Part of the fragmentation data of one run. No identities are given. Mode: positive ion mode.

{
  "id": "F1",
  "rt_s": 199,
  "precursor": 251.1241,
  "mz": [93.068, 115.956, 157.102, 199.007, 200.958, 206.091, 209.085, 213.031, 233.119, 235.198, 245.089],
  "i": [100, 94, 79, 79, 47, 55, 62, 96, 68, 68, 27]
}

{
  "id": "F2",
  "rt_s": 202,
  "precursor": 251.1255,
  "mz": [105.030, 149.139, 193.152, 209.030, 209.084, 229.988, 232.068, 251.124],
  "i": [22, 24, 20, 29, 25, 18, 8, 100]
}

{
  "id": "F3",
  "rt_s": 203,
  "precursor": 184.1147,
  "mz": [77.002, 79.018, 109.067, 111.983, 123.077, 141.957, 149.130, 159.954, 161.100, 162.013, 162.093, 165.123, 170.058, 177.980, 179.112, 179.979, 180.120, 184.114],
  "i": [9, 12, 17, 9, 20, 12, 11, 9, 94, 17, 12, 13, 20, 5, 23, 24, 14, 100]
}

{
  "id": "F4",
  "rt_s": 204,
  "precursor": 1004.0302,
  "mz": [209.084, 225.107, 299.141, 481.193, 574.908, 629.071, 687.835, 718.850, 789.987, 804.862, 882.020, 922.018, 944.007, 945.009],
  "i": [10, 13, 12, 9, 9, 3, 5, 5, 8, 9, 10, 6, 100, 26]
}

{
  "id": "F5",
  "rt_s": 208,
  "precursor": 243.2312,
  "mz": [89.056, 107.050, 125.098, 161.138, 185.080, 202.189, 205.201, 225.144, 243.229],
  "i": [20, 12, 22, 15, 15, 14, 6, 7, 100]
}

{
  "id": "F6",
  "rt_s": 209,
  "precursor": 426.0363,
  "mz": [156.014, 163.105, 181.075, 184.018, 202.034, 271.163, 275.062, 311.014, 314.215, 329.026, 329.191, 330.025, 331.031, 362.174, 366.138, 383.137, 388.115, 426.037],
  "i": [20, 13, 13, 10, 20, 14, 9, 22, 11, 16, 12, 21, 12, 14, 10, 9, 13, 100]
}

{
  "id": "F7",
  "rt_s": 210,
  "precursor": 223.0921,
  "mz": [144.950, 205.080, 223.092],
  "i": [5, 4, 100]
}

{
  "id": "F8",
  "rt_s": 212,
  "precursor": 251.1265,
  "mz": [197.134, 233.228, 241.056, 245.967, 251.130],
  "i": [13, 13, 14, 15, 100]
}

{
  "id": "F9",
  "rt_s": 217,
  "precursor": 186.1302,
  "mz": [95.085, 119.969, 127.090, 128.096, 140.109, 145.105, 163.113, 167.107, 170.062, 181.119, 186.132],
  "i": [15, 14, 17, 13, 20, 9, 28, 15, 16, 7, 100]
}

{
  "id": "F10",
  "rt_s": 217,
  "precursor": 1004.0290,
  "mz": [148.004, 199.090, 303.184, 398.807, 402.995, 550.407, 574.990, 668.702, 683.299, 685.023, 751.053, 944.006, 945.015, 946.002, 946.570, 957.732],
  "i": [4, 9, 7, 5, 5, 7, 7, 5, 11, 6, 5, 100, 14, 7, 3, 2]
}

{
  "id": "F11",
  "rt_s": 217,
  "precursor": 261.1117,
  "mz": [97.060, 172.958, 180.110, 203.136, 237.137],
  "i": [64, 80, 100, 79, 80]
}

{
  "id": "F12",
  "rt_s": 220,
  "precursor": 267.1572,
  "mz": [167.105, 193.158],
  "i": [100, 34]
}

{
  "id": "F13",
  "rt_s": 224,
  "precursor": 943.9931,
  "mz": [158.022, 287.198, 321.169, 321.222, 326.899, 337.108, 434.057, 434.299, 445.020, 479.284, 502.107, 552.914, 582.013, 589.041, 701.963, 704.795, 733.201, 943.996],
  "i": [8, 7, 6, 10, 8, 13, 8, 4, 4, 6, 6, 5, 6, 12, 3, 5, 7, 100]
}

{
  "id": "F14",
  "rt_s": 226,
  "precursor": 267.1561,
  "mz": [113.092, 131.083, 178.094, 226.143, 231.129, 249.200, 251.239, 265.242, 267.156],
  "i": [8, 11, 8, 13, 4, 7, 12, 5, 100]
}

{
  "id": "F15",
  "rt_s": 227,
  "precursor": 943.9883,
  "mz": [213.109, 219.060, 295.159, 337.094, 394.915, 403.265, 411.123, 437.288, 463.118, 526.236, 544.500, 660.233, 699.890, 712.709, 821.445, 882.966, 926.330, 943.995],
  "i": [12, 9, 10, 10, 7, 8, 8, 10, 10, 9, 6, 8, 8, 6, 8, 6, 5, 100]
}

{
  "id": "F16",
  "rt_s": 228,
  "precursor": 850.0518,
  "mz": [236.976, 237.941, 248.914, 297.976, 316.923, 317.091, 319.926, 358.931, 450.932, 561.013, 564.954, 583.965, 605.979, 675.985, 693.991, 807.999, 808.995, 850.045],
  "i": [7, 6, 7, 5, 6, 6, 8, 8, 7, 6, 7, 10, 7, 23, 9, 100, 8, 43]
}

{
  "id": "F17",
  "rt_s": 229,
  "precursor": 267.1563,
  "mz": [106.026, 151.117, 167.144, 189.126, 199.994, 240.924, 249.110, 249.150, 249.187, 267.154],
  "i": [10, 10, 13, 6, 3, 9, 8, 13, 6, 100]
}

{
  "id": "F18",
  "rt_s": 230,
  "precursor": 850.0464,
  "mz": [175.982, 230.926, 235.974, 306.766, 315.202, 321.948, 337.108, 344.940, 357.964, 409.939, 451.959, 477.119, 490.283, 564.963, 675.977, 808.001, 809.011, 850.057],
  "i": [7, 6, 7, 9, 8, 7, 10, 6, 9, 13, 8, 7, 9, 6, 9, 100, 20, 36]
}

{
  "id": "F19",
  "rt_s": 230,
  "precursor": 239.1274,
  "mz": [181.123, 239.125],
  "i": [16, 100]
}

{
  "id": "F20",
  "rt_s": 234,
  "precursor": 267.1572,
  "mz": [95.088, 97.098, 102.091, 121.066, 149.132, 199.169, 210.116, 227.042, 231.094, 243.096, 248.129, 249.150, 250.148, 267.156],
  "i": [13, 6, 13, 6, 12, 11, 8, 5, 5, 8, 8, 19, 3, 100]
}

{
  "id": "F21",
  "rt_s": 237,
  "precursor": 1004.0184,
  "mz": [183.114, 209.116, 408.059, 413.249, 520.722, 557.160, 558.743, 609.749, 618.048, 727.027, 742.886, 747.280, 923.942, 943.995, 944.173, 945.003, 945.969, 946.038],
  "i": [15, 16, 8, 15, 11, 11, 9, 15, 11, 10, 9, 8, 12, 100, 10, 18, 12, 9]
}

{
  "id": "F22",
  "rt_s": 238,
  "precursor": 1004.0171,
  "mz": [167.084, 185.070, 255.157, 306.829, 471.018, 617.984, 659.794, 759.265, 812.811, 922.256, 943.993, 944.987, 945.994, 1001.215],
  "i": [16, 13, 14, 7, 6, 7, 15, 6, 4, 6, 100, 42, 6, 6]
}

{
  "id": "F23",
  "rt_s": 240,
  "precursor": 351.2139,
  "mz": [117.049, 167.071, 211.093, 291.193, 303.224, 311.174, 317.093, 327.147, 328.165, 333.206, 349.161, 349.188, 349.263],
  "i": [100, 62, 51, 57, 40, 29, 15, 71, 65, 38, 60, 75, 60]
}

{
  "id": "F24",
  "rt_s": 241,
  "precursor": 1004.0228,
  "mz": [251.122, 261.112, 287.157, 358.212, 439.240, 471.142, 514.012, 545.283, 565.839, 577.166, 579.354, 664.948, 725.314, 763.468, 943.998, 944.993, 951.065, 986.109],
  "i": [15, 9, 15, 8, 7, 9, 8, 15, 10, 6, 6, 9, 9, 9, 100, 29, 8, 6]
}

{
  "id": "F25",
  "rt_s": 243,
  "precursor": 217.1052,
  "mz": [174.076, 200.163, 200.809, 202.077, 203.087, 204.086, 215.089, 217.102],
  "i": [16, 12, 17, 69, 59, 27, 23, 100]
}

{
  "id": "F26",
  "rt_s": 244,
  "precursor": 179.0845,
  "mz": [97.991, 123.077, 179.086],
  "i": [6, 8, 100]
}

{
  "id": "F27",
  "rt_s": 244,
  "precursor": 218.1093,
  "mz": [105.033, 179.046, 202.071, 203.083, 218.109],
  "i": [31, 11, 18, 12, 100]
}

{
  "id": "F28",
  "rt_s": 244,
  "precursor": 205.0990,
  "mz": [203.086, 205.099],
  "i": [6, 100]
}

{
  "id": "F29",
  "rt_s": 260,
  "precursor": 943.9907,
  "mz": [163.064, 185.082, 263.176, 265.138, 317.203, 378.766, 389.012, 407.117, 484.247, 521.130, 529.084, 604.371, 619.157, 691.031, 708.739, 746.549, 770.775, 943.993],
  "i": [7, 10, 7, 10, 5, 7, 5, 4, 4, 6, 4, 4, 4, 4, 6, 8, 4, 100]
}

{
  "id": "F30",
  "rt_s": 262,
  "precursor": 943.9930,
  "mz": [120.085, 164.937, 278.116, 279.116, 293.074, 311.143, 341.156, 447.101, 494.988, 526.960, 581.032, 598.215, 614.964, 624.682, 660.005, 881.498, 942.331, 943.993],
  "i": [10, 9, 9, 6, 7, 7, 5, 6, 5, 6, 6, 5, 5, 8, 4, 3, 4, 100]
}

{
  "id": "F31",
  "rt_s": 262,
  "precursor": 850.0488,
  "mz": [175.985, 247.000, 299.925, 319.918, 321.265, 340.920, 431.302, 451.946, 459.124, 480.478, 488.994, 543.958, 599.293, 625.220, 675.968, 807.992, 809.005, 850.040],
  "i": [8, 18, 16, 9, 9, 8, 9, 10, 11, 10, 11, 18, 9, 11, 23, 100, 30, 63]
}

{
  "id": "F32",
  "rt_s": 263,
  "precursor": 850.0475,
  "mz": [101.059, 228.924, 232.837, 239.954, 248.916, 287.025, 343.693, 449.953, 523.390, 543.969, 544.954, 552.007, 592.328, 675.976, 808.000, 809.005, 810.017, 850.045],
  "i": [17, 10, 15, 12, 13, 11, 10, 11, 11, 16, 11, 10, 13, 12, 100, 26, 10, 39]
}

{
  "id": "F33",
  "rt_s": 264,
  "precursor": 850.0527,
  "mz": [201.041, 211.122, 225.928, 227.931, 288.141, 305.146, 319.938, 346.958, 361.957, 431.963, 543.958, 594.503, 636.972, 675.974, 686.963, 807.998, 809.010, 847.044],
  "i": [12, 9, 8, 8, 10, 7, 9, 9, 8, 10, 15, 8, 10, 15, 8, 100, 26, 8]
}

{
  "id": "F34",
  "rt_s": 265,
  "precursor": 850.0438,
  "mz": [174.995, 198.862, 227.919, 247.934, 249.920, 297.927, 299.180, 327.973, 339.950, 583.964, 587.469, 623.782, 655.956, 675.972, 722.986, 807.908, 808.003, 809.005],
  "i": [6, 8, 9, 6, 8, 7, 6, 6, 7, 6, 6, 8, 6, 7, 7, 7, 100, 34]
}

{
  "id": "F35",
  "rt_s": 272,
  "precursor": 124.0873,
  "mz": [124.037, 124.086],
  "i": [24, 100]
}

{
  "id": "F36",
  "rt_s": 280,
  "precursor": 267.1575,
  "mz": [95.089, 97.099, 134.111, 169.087, 175.145, 191.101, 213.094, 231.134, 249.142, 265.176, 265.246, 267.156],
  "i": [4, 17, 14, 5, 7, 12, 6, 8, 18, 8, 11, 100]
}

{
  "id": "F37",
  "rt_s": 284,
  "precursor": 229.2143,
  "mz": [85.103, 125.087, 169.115, 212.192, 212.246],
  "i": [80, 100, 90, 80, 60]
}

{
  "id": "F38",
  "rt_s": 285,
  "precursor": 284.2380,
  "mz": [181.158, 185.157, 199.173, 212.054, 225.223, 236.203, 237.217, 238.124, 242.117, 247.130, 251.124, 257.222, 265.250, 278.317, 284.236],
  "i": [10, 18, 22, 10, 10, 9, 11, 15, 11, 18, 19, 15, 11, 12, 100]
}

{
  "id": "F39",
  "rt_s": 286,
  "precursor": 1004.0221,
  "mz": [91.052, 145.100, 335.181, 337.114, 358.990, 436.205, 559.273, 593.088, 681.956, 685.405, 741.274, 787.465, 788.701, 791.238, 912.893, 943.737, 943.999, 945.004],
  "i": [22, 11, 13, 10, 10, 11, 3, 8, 8, 10, 7, 7, 17, 7, 6, 8, 100, 26]
}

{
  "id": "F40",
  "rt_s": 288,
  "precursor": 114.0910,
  "mz": [108.956],
  "i": [100]
}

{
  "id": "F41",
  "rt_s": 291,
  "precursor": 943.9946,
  "mz": [286.046, 287.166, 365.822, 382.904, 396.012, 414.974, 437.263, 466.817, 470.294, 560.115, 615.346, 630.134, 637.306, 647.085, 692.719, 700.630, 723.154, 943.992],
  "i": [10, 9, 6, 14, 6, 10, 7, 10, 7, 9, 10, 3, 9, 7, 6, 8, 7, 100]
}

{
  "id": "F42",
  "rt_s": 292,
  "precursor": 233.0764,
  "mz": [217.138, 233.078],
  "i": [8, 100]
}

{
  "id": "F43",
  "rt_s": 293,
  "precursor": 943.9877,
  "mz": [195.059, 281.133, 322.240, 337.109, 344.948, 507.105, 565.883, 593.008, 598.957, 633.069, 694.003, 705.460, 721.138, 808.007, 882.903, 943.987],
  "i": [6, 6, 9, 8, 10, 5, 3, 11, 4, 3, 6, 7, 5, 4, 4, 100]
}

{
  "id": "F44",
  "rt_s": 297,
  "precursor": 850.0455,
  "mz": [236.965, 253.148, 254.958, 267.019, 269.903, 297.931, 319.935, 359.945, 373.242, 431.945, 524.141, 546.941, 574.005, 675.978, 717.082, 808.000, 808.998, 850.047],
  "i": [18, 10, 10, 8, 8, 7, 8, 7, 7, 17, 10, 7, 7, 16, 8, 100, 14, 26]
}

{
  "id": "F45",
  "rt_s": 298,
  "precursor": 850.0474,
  "mz": [209.937, 247.934, 334.966, 375.024, 382.941, 410.249, 431.936, 451.971, 452.935, 454.944, 470.950, 524.951, 584.976, 675.977, 695.999, 807.999, 809.001, 850.053],
  "i": [12, 8, 9, 9, 9, 7, 12, 10, 7, 10, 10, 8, 8, 7, 15, 100, 23, 40]
}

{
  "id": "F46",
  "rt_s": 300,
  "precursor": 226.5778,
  "mz": [109.099, 115.074, 131.977, 135.114, 154.062, 168.074, 184.110, 186.114, 191.143, 192.169, 205.042, 209.124, 212.107, 213.116],
  "i": [36, 28, 56, 43, 26, 76, 80, 20, 32, 23, 44, 20, 100, 45]
}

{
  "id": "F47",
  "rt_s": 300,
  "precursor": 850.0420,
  "mz": [246.926, 254.142, 259.943, 298.066, 336.125, 388.055, 472.525, 536.122, 540.167, 563.983, 626.362, 675.985, 693.984, 779.184, 808.001, 809.007, 809.059, 850.046],
  "i": [13, 13, 11, 12, 40, 14, 11, 15, 12, 23, 13, 20, 14, 12, 100, 11, 12, 72]
}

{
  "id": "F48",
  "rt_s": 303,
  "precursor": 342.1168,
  "mz": [163.071, 184.107, 185.112, 212.102, 250.057, 251.158, 268.097, 269.102, 270.088, 280.064, 286.098, 305.083, 316.087, 317.080, 319.091, 328.100, 332.071, 334.097],
  "i": [12, 10, 4, 7, 8, 4, 100, 12, 5, 14, 6, 5, 15, 6, 10, 8, 5, 14]
}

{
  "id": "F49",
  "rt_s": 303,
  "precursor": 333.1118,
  "mz": [184.112, 212.107, 250.051, 268.096, 269.098, 270.077, 270.107, 280.063, 281.067, 286.114, 298.071, 299.076, 308.093, 314.080, 316.085, 317.088, 319.094, 333.112],
  "i": [7, 12, 5, 100, 14, 3, 3, 16, 4, 4, 20, 3, 2, 4, 31, 4, 5, 13]
}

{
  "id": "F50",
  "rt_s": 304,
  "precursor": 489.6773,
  "mz": [151.106, 164.919, 252.884, 261.108, 268.096, 269.094, 280.072, 281.011, 286.099, 297.174, 298.073, 316.099, 333.118, 336.120, 338.108, 343.067, 370.109, 464.006],
  "i": [18, 19, 14, 10, 100, 6, 19, 5, 13, 15, 20, 23, 15, 17, 12, 10, 17, 14]
}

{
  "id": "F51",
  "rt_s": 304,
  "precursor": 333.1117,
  "mz": [149.060, 150.059, 268.096, 293.137, 314.086, 331.197, 331.219],
  "i": [100, 30, 56, 58, 34, 53, 83]
}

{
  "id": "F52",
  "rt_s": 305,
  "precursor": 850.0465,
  "mz": [258.944, 259.948, 266.929, 299.925, 311.194, 342.990, 359.951, 429.942, 431.941, 451.957, 471.967, 474.210, 543.950, 607.330, 675.992, 808.004, 809.012, 850.055],
  "i": [10, 9, 7, 11, 8, 6, 8, 9, 9, 6, 10, 10, 9, 7, 12, 100, 20, 43]
}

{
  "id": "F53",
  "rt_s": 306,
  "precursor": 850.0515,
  "mz": [212.909, 242.969, 279.161, 282.849, 328.979, 341.107, 388.187, 391.932, 565.946, 570.956, 628.001, 657.000, 762.857, 787.889, 808.007, 808.991, 809.984, 850.044],
  "i": [10, 11, 12, 8, 10, 9, 8, 9, 9, 9, 8, 10, 8, 8, 100, 9, 8, 45]
}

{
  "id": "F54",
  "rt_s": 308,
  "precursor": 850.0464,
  "mz": [225.936, 227.932, 243.951, 246.919, 258.070, 289.940, 299.260, 299.930, 322.939, 411.951, 463.278, 523.960, 570.940, 661.947, 675.977, 807.992, 809.015, 850.049],
  "i": [10, 7, 8, 11, 9, 11, 8, 10, 8, 6, 9, 10, 8, 9, 18, 100, 7, 29]
}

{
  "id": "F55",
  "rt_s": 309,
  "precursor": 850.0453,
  "mz": [207.080, 227.922, 247.931, 328.966, 391.931, 391.993, 410.952, 425.140, 523.956, 543.943, 565.455, 583.999, 593.372, 628.072, 675.972, 693.992, 808.002, 808.993],
  "i": [6, 6, 8, 7, 10, 10, 6, 10, 8, 10, 6, 7, 6, 6, 6, 9, 100, 10]
}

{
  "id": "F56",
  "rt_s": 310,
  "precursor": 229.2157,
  "mz": [149.046, 150.062, 187.097, 210.153, 229.217],
  "i": [8, 23, 23, 20, 100]
}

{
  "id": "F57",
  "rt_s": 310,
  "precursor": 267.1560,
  "mz": [131.084, 153.129, 179.075, 184.115, 194.904, 207.074, 207.116, 243.115, 249.159, 265.092, 265.137, 267.157],
  "i": [10, 8, 3, 11, 6, 6, 3, 10, 13, 9, 3, 100]
}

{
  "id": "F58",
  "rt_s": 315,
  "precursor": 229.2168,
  "mz": [152.902, 207.039, 229.217],
  "i": [33, 5, 100]
}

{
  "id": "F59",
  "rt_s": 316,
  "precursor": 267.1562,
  "mz": [101.953, 185.082, 185.138, 188.162, 203.174, 209.120, 245.072, 249.145, 249.225, 267.156],
  "i": [16, 7, 6, 11, 12, 12, 11, 18, 10, 100]
}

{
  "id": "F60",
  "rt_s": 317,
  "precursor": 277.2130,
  "mz": [85.063, 99.984, 155.079, 165.090, 168.997, 191.083, 219.129, 229.991, 241.139, 259.173],
  "i": [100, 87, 86, 32, 81, 86, 59, 73, 61, 59]
}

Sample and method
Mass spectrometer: maXis
Study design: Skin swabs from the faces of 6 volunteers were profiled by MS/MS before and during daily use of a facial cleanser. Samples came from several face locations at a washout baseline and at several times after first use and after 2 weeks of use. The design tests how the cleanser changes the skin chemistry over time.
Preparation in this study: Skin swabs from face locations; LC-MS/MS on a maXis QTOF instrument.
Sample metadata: run type: pooled QC
Title: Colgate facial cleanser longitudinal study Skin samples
